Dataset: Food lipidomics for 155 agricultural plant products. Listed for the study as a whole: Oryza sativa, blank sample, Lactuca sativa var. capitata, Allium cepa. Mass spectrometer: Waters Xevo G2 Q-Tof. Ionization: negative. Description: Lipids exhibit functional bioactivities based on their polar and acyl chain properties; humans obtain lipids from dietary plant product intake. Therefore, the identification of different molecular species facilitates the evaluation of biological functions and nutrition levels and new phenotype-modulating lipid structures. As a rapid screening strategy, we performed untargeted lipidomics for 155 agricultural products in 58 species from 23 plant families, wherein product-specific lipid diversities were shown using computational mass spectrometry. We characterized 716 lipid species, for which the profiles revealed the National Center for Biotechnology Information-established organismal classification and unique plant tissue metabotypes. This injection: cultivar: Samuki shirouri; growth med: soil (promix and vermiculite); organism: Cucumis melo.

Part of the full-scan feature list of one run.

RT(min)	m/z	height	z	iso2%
13.24	197.808	3.8e2	-	-
13.24	130.043	2.1e2	-	-
13.25	189.860	2.5e2	-	-
13.25	197.813	2.4e2	-	-
13.25	210.953	4.1e2	-	-
13.25	221.847	4.1e2	-	-
13.26	136.859	2.9e2	-	-
13.27	144.879	4.3e2	-	-
13.27	160.847	6.2e2	-	-
13.27	180.923	3.2e2	-	-
13.27	182.924	2.5e2	-	-
13.28	693.438	2.0e2	-	-
13.29	106.041	3.9e2	-	-
13.30	121.040	3.3e2	-	-
13.30	243.897	2.3e2	-	-
13.31	322.717	3.7e2	-	-
13.32	136.053	2.9e2	-	-
13.32	221.842	4.6e2	-	-
13.32	276.746	3.8e2	-	-
13.32	142.880	2.8e2	-	-
13.32	219.847	7.2e2	-	-
13.33	180.927	4.0e2	-	-
13.33	210.951	3.5e2	-	-
13.33	107.025	2.5e2	-	-
13.33	144.884	2.2e2	-	-
13.33	162.838	2.3e2	-	-
13.34	182.921	3.5e2	-	-
13.34	180.843	7.4e2	-	-
13.35	160.843	3.1e2	-	-
13.35	178.983	3.1e2	-	-
13.36	137.010	4.0e2	-	-
13.36	132.869	3.9e2	-	-
13.36	162.842	2.2e2	-	-
13.36	220.848	3.1e2	-	-
13.36	669.452	2.5e2	-	-
13.36	144.881	2.1e2	-	-
13.37	197.808	4.3e2	-	-
13.37	109.037	4.0e2	-	-
13.37	257.819	3.8e2	-	-
13.37	303.933	3.1e2	-	-
13.37	195.816	2.5e2	-	-
13.37	136.867	3.0e2	-	-
13.37	134.866	6.4e2	-	-
13.37	160.846	3.9e2	-	-
13.37	199.806	2.3e2	-	-
13.38	322.710	2.9e2	-	-
13.39	341.058	3.0e2	-	-
13.39	187.866	2.3e2	-	-
13.40	174.954	2.0e2	-	-
13.41	162.837	3.0e2	-	-
13.41	187.860	2.2e2	-	-
13.41	180.924	4.4e2	-	-
13.41	219.848	4.4e2	-	-
13.41	189.857	2.6e2	-	-
13.41	106.041	2.5e2	-	-
13.41	136.055	2.5e2	-	-
13.42	132.869	6.6e2	-	-
13.42	148.052	2.7e2	-	-
13.42	107.024	2.3e2	-	-
13.42	134.039	2.1e2	-	-
13.43	178.977	2.4e2	-	-
13.44	303.942	2.1e2	-	-
13.45	162.841	3.2e2	-	-
13.45	197.811	3.9e2	-	-
13.45	261.897	2.3e2	-	-
13.46	189.859	2.1e2	-	-
13.47	187.863	2.4e2	-	-
13.48	123.056	2.4e2	-	-
13.48	180.841	7.5e2	-	-
13.48	160.841	2.9e2	-	-
13.48	276.739	2.8e2	-	-
13.49	210.950	4.8e2	-	-
13.49	137.011	2.6e2	-	-
13.50	141.869	3.2e2	-	-
13.50	669.454	2.4e2	-	-
13.50	109.042	6.7e2	-	-
13.50	219.846	6.2e2	-	-
13.50	189.865	2.3e2	-	-
13.51	180.925	4.2e2	-	-
13.51	341.046	2.7e2	-	-
13.51	182.924	4.5e2	-	-
13.51	174.958	2.3e2	-	-
13.51	142.886	2.2e2	-	-
13.52	107.025	2.8e2	-	-
13.52	278.738	2.0e2	-	-
13.52	322.712	2.9e2	-	-
13.52	214.877	2.2e2	-	-
13.53	178.983	4.4e2	-	-
13.53	182.919	2.6e2	-	-
13.55	219.847	6.6e2	-	-
13.55	210.951	5.2e2	-	-
13.55	341.056	3.6e2	-	-
13.55	180.921	5.1e2	-	-
13.55	106.039	2.5e2	-	-
13.55	234.764	2.0e2	-	-
13.56	132.871	5.5e2	-	-
13.56	216.878	2.4e2	-	-
13.56	168.889	2.3e2	-	-
13.56	136.051	2.1e2	-	-
13.58	199.808	2.7e2	-	-
